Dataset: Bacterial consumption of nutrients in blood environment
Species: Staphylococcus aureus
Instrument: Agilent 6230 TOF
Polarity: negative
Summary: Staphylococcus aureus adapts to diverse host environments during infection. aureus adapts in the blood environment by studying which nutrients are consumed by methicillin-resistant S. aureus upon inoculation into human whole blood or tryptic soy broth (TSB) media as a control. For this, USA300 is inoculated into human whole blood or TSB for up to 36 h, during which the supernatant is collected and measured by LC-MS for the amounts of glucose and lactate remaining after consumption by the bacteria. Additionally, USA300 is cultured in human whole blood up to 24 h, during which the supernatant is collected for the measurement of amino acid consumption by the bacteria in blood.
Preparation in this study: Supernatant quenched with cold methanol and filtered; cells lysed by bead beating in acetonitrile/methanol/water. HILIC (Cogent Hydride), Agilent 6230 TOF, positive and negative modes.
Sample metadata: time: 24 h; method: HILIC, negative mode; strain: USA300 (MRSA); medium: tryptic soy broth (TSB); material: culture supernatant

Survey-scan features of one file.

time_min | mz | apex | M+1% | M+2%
13.19 | 90.151 | 1.0e4 | - | -
13.21 | 214.960 | 2.5e4 | - | -
13.21 | 236.963 | 1.1e4 | - | -
13.21 | 885.401 | 6.5e3 | 50 | -
13.21 | 278.940 | 5.3e3 | - | -
13.23 | 296.948 | 1.2e4 | - | -
13.23 | 272.964 | 6.3e3 | - | -
13.24 | 292.940 | 8.8e3 | - | -
13.24 | 407.168 | 5.4e3 | - | -
13.28 | 246.926 | 2.5e4 | - | -
13.31 | 134.891 | 3.0e4 | - | -
13.31 | 144.922 | 2.9e4 | - | -
13.31 | 136.888 | 1.2e4 | - | -
13.31 | 111.881 | 7.6e3 | - | -
13.31 | 154.916 | 6.6e3 | - | -
13.33 | 357.036 | 9.3e3 | - | -
13.33 | 154.910 | 6.3e3 | - | -
13.34 | 274.949 | 2.3e4 | - | -
13.34 | 174.976 | 6.9e3 | - | -
13.34 | 137.006 | 6.9e3 | - | -
13.36 | 358.927 | 1.8e4 | - | -
13.38 | 298.928 | 8.6e3 | - | -
13.38 | 342.934 | 6.9e3 | - | -
13.38 | 220.925 | 5.5e3 | - | -
13.39 | 985.462 | 8.5e3 | - | -
13.39 | 186.918 | 5.2e3 | - | -
13.41 | 232.932 | 6.4e3 | - | -
13.43 | 267.848 | 8.7e3 | - | -
13.44 | 985.962 | 9.3e3 | 86 | -
13.44 | 135.896 | 5.5e3 | - | -
13.44 | 351.081 | 5.4e3 | - | -
13.46 | 1050.982 | 8.9e3 | 112 | -
13.48 | 298.921 | 6.7e3 | - | -
13.49 | 1037.988 | 7.1e3 | - | -
13.51 | 265.851 | 1.3e4 | - | -
13.53 | 249.856 | 5.4e3 | - | -
13.56 | 217.865 | 5.5e3 | - | -
13.59 | 111.877 | 8.3e3 | - | -
13.61 | 296.905 | 1.1e4 | - | -
13.63 | 174.976 | 7.5e3 | - | -
13.63 | 364.894 | 5.3e3 | - | -
13.64 | 192.938 | 5.2e3 | - | -
13.68 | 296.977 | 1.3e4 | - | -
13.68 | 351.080 | 6.1e3 | - | -
13.69 | 246.928 | 1.7e4 | - | -
13.69 | 252.982 | 6.5e3 | - | -
13.69 | 232.930 | 5.5e3 | - | -
13.71 | 215.871 | 8.7e3 | - | -
13.73 | 222.904 | 6.0e3 | - | -
13.74 | 296.909 | 1.3e4 | - | -
13.74 | 111.878 | 8.1e3 | - | -
13.76 | 207.835 | 4.3e4 | - | -
13.76 | 253.827 | 1.1e4 | - | -
13.76 | 288.940 | 6.2e3 | - | -
13.76 | 222.897 | 5.3e3 | - | -
13.76 | 258.953 | 5.3e3 | - | -
13.76 | 260.816 | 5.2e3 | - | -
13.78 | 154.907 | 6.7e3 | - | -
13.79 | 153.867 | 1.2e4 | - | -
13.83 | 236.965 | 7.9e3 | - | -
13.84 | 258.818 | 1.3e4 | - | -
13.84 | 298.915 | 5.6e3 | - | -
13.86 | 299.837 | 1.0e4 | 25 | -
13.86 | 155.866 | 9.1e3 | - | -
13.86 | 261.813 | 7.4e3 | - | -
13.89 | 959.991 | 5.8e3 | - | -
13.89 | 364.899 | 5.6e3 | - | -
13.91 | 256.821 | 1.3e4 | - | -
13.91 | 174.979 | 8.4e3 | - | -
13.93 | 314.923 | 8.1e3 | - | -
13.93 | 235.032 | 5.8e3 | - | -
13.96 | 165.836 | 6.1e3 | - | -
13.98 | 1021.646 | 7.9e3 | - | -
13.98 | 1037.991 | 6.9e3 | - | -
14.04 | 209.833 | 1.6e4 | - | -
14.04 | 301.834 | 7.1e3 | - | -
14.06 | 212.964 | 5.4e3 | - | -
14.09 | 163.895 | 9.1e3 | - | -
14.14 | 192.937 | 5.2e3 | - | -
14.18 | 230.901 | 6.7e3 | - | -
14.18 | 90.277 | 5.2e3 | - | -
14.21 | 236.962 | 7.4e3 | - | -
14.24 | 286.864 | 5.8e3 | - | -
14.28 | 171.831 | 1.2e4 | - | -
14.28 | 212.964 | 6.2e3 | - | -
14.28 | 319.828 | 6.2e3 | - | -
14.31 | 116.928 | 1.0e4 | - | -
14.34 | 124.991 | 5.8e3 | - | -
14.34 | 254.944 | 5.4e3 | - | -
14.39 | 167.835 | 1.0e4 | - | -
14.39 | 173.830 | 6.4e3 | - | -
14.44 | 154.899 | 6.4e3 | - | -
14.48 | 174.977 | 8.3e3 | - | -
14.51 | 169.833 | 1.3e4 | - | -
14.56 | 90.149 | 1.1e4 | - | -
14.56 | 111.877 | 8.0e3 | - | -
14.56 | 236.964 | 7.3e3 | - | -
14.64 | 340.925 | 9.0e3 | - | -
14.69 | 1037.997 | 7.0e3 | - | -
14.73 | 156.014 | 5.2e3 | - | -
